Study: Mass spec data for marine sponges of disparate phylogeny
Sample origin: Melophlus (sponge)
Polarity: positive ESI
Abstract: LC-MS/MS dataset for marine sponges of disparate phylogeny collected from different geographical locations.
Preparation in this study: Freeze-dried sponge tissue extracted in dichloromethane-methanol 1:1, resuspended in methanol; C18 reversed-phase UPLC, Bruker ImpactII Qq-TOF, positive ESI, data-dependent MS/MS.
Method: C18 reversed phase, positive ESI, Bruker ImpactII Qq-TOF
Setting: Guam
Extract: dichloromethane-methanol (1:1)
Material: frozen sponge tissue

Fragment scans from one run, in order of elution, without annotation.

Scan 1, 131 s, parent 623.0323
strong (>30%): 475.9947 477.9900 540.0061 558.0178 623.0327
medium (5-30%): 331.9534 393.9714 413.9767 415.9719 455.9865

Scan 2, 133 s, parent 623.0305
strong (>30%): 393.9705 477.9892 540.0054 558.0172 623.0323
medium (5-30%): 331.9538 413.9758 415.9728 455.9882 475.9931

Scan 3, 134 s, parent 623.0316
strong (>30%): 393.9696 475.9931 477.9885 540.0063 558.0173 623.0324
medium (5-30%): 331.9536 413.9781 415.9727 455.9865

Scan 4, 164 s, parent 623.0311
strong (>30%): 393.9709 477.9912 540.0061 623.0338
medium (5-30%): 331.9531 413.9774 415.9735 455.9881 475.9956 558.0159

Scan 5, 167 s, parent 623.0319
strong (>30%): 393.9708 475.9931 477.9886 540.0068 558.0171 623.0326
medium (5-30%): 331.9533 413.9781 415.9714 455.9864

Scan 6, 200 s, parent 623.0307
strong (>30%): 393.9702 477.9895 540.0068 558.0172 623.0337
medium (5-30%): 331.9529 413.9761 415.9748 455.9873 475.9928

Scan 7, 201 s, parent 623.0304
strong (>30%): 475.9922 477.9897 540.0051 623.0318
medium (5-30%): 331.9530 351.9588 393.9712 413.9776 455.9868 558.0152

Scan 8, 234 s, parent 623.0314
strong (>30%): 475.9927 477.9890 540.0065 623.0319
medium (5-30%): 331.9537 393.9711 413.9769 415.9728 455.9872 558.0171

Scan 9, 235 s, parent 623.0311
strong (>30%): 393.9709 477.9886 540.0057 623.0319
medium (5-30%): 331.9543 413.9770 455.9868 475.9940 558.0175

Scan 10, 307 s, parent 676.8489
strong (>30%): 204.0860
medium (5-30%): 126.0543 138.0542 144.0652 168.0650 186.0752 205.0890
weak (<5%): 528.1931

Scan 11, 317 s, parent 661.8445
strong (>30%): 204.0858
medium (5-30%): 126.0543 138.0540 144.0650 168.0647 186.0753 205.0896 498.1823
weak (<5%): 336.1284

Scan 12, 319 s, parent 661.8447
strong (>30%): 204.0858
medium (5-30%): 126.0543 138.0543 144.0652 168.0650 186.0753 205.0889 498.1808
weak (<5%): 336.1283

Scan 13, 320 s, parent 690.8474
strong (>30%): 116.0700 204.0858
medium (5-30%): 126.0543 138.0543 144.0644 168.0649 186.0753 205.0894 498.1812
weak (<5%): 336.1281

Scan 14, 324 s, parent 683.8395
strong (>30%): 116.0701 204.0860
medium (5-30%): 126.0545 138.0544 168.0648 186.0757 205.0896 498.1827
weak (<5%): 144.0653 336.1289

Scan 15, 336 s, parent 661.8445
strong (>30%): 204.0862
medium (5-30%): 126.0545 138.0545 168.0651 186.0755 205.0894
weak (<5%): 144.0650 498.1818

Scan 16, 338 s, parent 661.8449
strong (>30%): 126.0544 204.0861
medium (5-30%): 138.0542 168.0649 186.0758 205.0895
weak (<5%): 84.0440 144.0646 498.1814

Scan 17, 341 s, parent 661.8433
strong (>30%): 126.0542 204.0860
medium (5-30%): 138.0543 144.0650 168.0648 186.0755 205.0893
weak (<5%): 498.1808

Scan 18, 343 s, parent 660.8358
strong (>30%): 126.0547 204.0862
medium (5-30%): 138.0549 144.0650 168.0649 186.0758 205.0894
weak (<5%): 84.0441 498.1843 528.1938

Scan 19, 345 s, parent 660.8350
strong (>30%): 126.0547 204.0861
medium (5-30%): 138.0544 144.0654 168.0649 186.0759 205.0889 498.1834
weak (<5%): 84.0442 127.0581

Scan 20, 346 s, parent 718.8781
strong (>30%): 172.1328 204.0861
medium (5-30%): 126.0545 138.0547 144.0647 168.0650 186.0753 205.0894 498.1820
weak (<5%): 336.1286

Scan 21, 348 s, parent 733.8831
strong (>30%): 172.1326 204.0862
medium (5-30%): 126.0546 138.0540 144.0647 168.0647 186.0753 205.0895 528.1914
weak (<5%): 173.1355

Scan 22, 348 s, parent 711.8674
strong (>30%): 204.0858
medium (5-30%): 116.0702 126.0541 138.0544 158.1170 168.0648 172.1327 186.0750 205.0891 498.1821

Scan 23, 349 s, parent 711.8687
strong (>30%): 204.0862
medium (5-30%): 116.0698 126.0546 138.0546 158.1171 168.0652 172.1327 186.0756 205.0895 498.1826

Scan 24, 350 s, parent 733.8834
strong (>30%): 204.0861
medium (5-30%): 126.0543 138.0543 144.0650 168.0647 172.1325 186.0756 205.0895 528.1940
weak (<5%): 498.1833

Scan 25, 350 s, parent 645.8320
strong (>30%): 204.0862
medium (5-30%): 126.0544 138.0549 144.0658 168.0649 186.0758 205.0894 498.1840
weak (<5%): 86.0960 336.1301

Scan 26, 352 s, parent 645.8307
strong (>30%): 126.0543 204.0861
medium (5-30%): 138.0544 144.0652 168.0651 186.0754 205.0893 498.1809
weak (<5%): 86.0960 458.3611

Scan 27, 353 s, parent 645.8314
strong (>30%): 126.0544 204.0860
medium (5-30%): 138.0545 144.0654 168.0648 186.0759 205.0892
weak (<5%): 498.1815

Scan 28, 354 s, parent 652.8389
strong (>30%): 204.0861
medium (5-30%): 126.0543 138.0544 144.0648 168.0648 186.0754 205.0893
weak (<5%): 84.0442 498.1808 528.1928

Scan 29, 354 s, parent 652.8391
strong (>30%): 204.0862
medium (5-30%): 126.0545 138.0541 144.0649 168.0648 186.0756 205.0898
weak (<5%): 498.1825 528.1935

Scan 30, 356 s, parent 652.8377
strong (>30%): 204.0860
medium (5-30%): 126.0543 138.0545 144.0654 168.0647 186.0752 205.0897 498.1816
weak (<5%): 336.1295

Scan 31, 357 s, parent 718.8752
strong (>30%): 204.0858
medium (5-30%): 126.0541 138.0540 168.0646 172.1324 186.0758 187.1063 205.0897 498.1810 528.1928

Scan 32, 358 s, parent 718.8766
strong (>30%): 172.1324 204.0857
medium (5-30%): 126.0543 138.0543 144.0655 168.0651 186.0754 187.1066 205.0896 498.1817

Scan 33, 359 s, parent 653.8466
strong (>30%): 126.0543 204.0861
medium (5-30%): 138.0543 144.0646 168.0648 186.0755 205.0891 528.1926
weak (<5%): 366.1389 444.3838

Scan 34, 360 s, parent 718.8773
strong (>30%): 172.1326 204.0857
medium (5-30%): 126.0540 138.0541 144.0651 168.0648 186.0752 205.0891 498.1814
weak (<5%): 336.1281

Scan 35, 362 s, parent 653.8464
strong (>30%): 126.0542 204.0858
medium (5-30%): 138.0544 144.0649 168.0652 186.0757 205.0894
weak (<5%): 336.1284 498.1818 528.1912

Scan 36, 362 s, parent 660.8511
strong (>30%): 126.0543 204.0859
medium (5-30%): 138.0542 144.0648 168.0645 186.0754 205.0899 498.1812 528.1938
weak (<5%): 72.0802

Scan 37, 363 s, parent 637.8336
strong (>30%): 204.0857
medium (5-30%): 126.0542 138.0547 144.0645 168.0647 186.0756 205.0889 498.1818
weak (<5%): 336.1283 442.3679

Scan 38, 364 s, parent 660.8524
strong (>30%): 126.0543 204.0858
medium (5-30%): 138.0543 144.0649 168.0647 186.0752 205.0885 498.1826
weak (<5%): 116.0702 366.1399

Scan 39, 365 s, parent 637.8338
strong (>30%): 126.0543 204.0859
medium (5-30%): 138.0541 144.0651 168.0649 186.0755 205.0895 498.1816
weak (<5%): 336.1295

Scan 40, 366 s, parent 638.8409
strong (>30%): 126.0545 204.0860
medium (5-30%): 138.0545 144.0649 168.0650 186.0755 205.0892 498.1824
weak (<5%): 336.1277 444.3837

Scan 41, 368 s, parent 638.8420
strong (>30%): 126.0540 204.0858
medium (5-30%): 138.0541 144.0647 168.0647 186.0754 205.0890 444.3832 498.1815
weak (<5%): 336.1284

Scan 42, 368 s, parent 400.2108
strong (>30%): 220.0961 400.2115
medium (5-30%): 219.0881 221.0994 230.1279 382.2011

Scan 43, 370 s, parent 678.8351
strong (>30%): 116.0699 204.0860
medium (5-30%): 126.0545 138.0540 144.0642 168.0650 186.0754 205.0891 498.1822 678.8374

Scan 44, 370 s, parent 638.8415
strong (>30%): 204.0861
medium (5-30%): 126.0543 138.0545 144.0650 168.0647 186.0752 205.0898 498.1823
weak (<5%): 336.1276

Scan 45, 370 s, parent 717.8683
strong (>30%): 204.0858
medium (5-30%): 126.0544 138.0544 155.0803 168.0647 172.1324 186.0754 205.0894 528.1923 660.4117

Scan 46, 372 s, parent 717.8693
strong (>30%): 204.0863
medium (5-30%): 126.0545 138.0544 155.0810 162.1120 168.0649 172.1326 186.0752 205.0892 660.4112

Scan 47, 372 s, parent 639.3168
strong (>30%): 204.0862
medium (5-30%): 126.0544 138.0543 144.0648 168.0646 186.0758 205.0891 528.1930
weak (<5%): 366.1394 498.1814

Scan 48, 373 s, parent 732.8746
strong (>30%): 162.1117 204.0860
medium (5-30%): 126.0544 138.0548 155.0812 168.0653 186.0755 205.0894 528.1928
weak (<5%): 144.0652

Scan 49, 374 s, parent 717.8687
strong (>30%): 204.0859
medium (5-30%): 126.0539 138.0541 155.0807 162.1118 168.0653 172.1324 186.0749 205.0894 498.1804

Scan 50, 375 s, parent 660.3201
strong (>30%): 126.0543 204.0857
medium (5-30%): 138.0544 144.0648 168.0644 186.0753 205.0887 498.1820 528.1921
weak (<5%): 366.1385

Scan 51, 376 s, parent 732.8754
strong (>30%): 204.0859
medium (5-30%): 126.0542 138.0543 155.0797 162.1115 168.0654 186.0751 205.0889 498.1808 528.1927

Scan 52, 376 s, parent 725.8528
strong (>30%): 204.0857
medium (5-30%): 126.0546 138.0542 148.0597 155.0812 168.0646 172.1329 186.0753 205.0893 498.1817

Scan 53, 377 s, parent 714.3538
strong (>30%): 155.0805 204.0858
medium (5-30%): 126.0545 138.0540 144.0649 168.0652 172.1325 186.0752 205.0897 498.1816

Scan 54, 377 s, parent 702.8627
strong (>30%): 204.0862
medium (5-30%): 126.0544 138.0542 144.0649 158.1164 168.0652 172.1327 186.0753 205.0900 498.1818

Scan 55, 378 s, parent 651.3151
strong (>30%): 204.0859
medium (5-30%): 126.0543 138.0544 144.0650 168.0650 186.0757 205.0893 336.1288 498.1814
weak (<5%): 84.0446

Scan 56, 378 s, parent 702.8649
strong (>30%): 204.0859
medium (5-30%): 126.0544 138.0544 144.0649 168.0647 172.1327 186.0753 205.0893 498.1820
weak (<5%): 336.1288

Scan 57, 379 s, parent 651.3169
strong (>30%): 126.0543 204.0860
medium (5-30%): 138.0541 144.0647 168.0647 186.0754 205.0894 336.1286 498.1815
weak (<5%): 366.1390

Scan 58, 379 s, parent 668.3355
strong (>30%): 204.0858
medium (5-30%): 126.0543 138.0543 144.0650 168.0644 186.0755 205.0889 366.1398 528.1921
weak (<5%): 498.1819

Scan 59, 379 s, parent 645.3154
strong (>30%): 204.0859
medium (5-30%): 126.0543 138.0543 144.0650 168.0646 186.0755 205.0895 336.1281 498.1817
weak (<5%): 528.1902

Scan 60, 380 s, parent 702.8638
strong (>30%): 204.0858
medium (5-30%): 126.0546 138.0541 144.0652 168.0655 172.1329 186.0754 205.0895 336.1298 498.1825
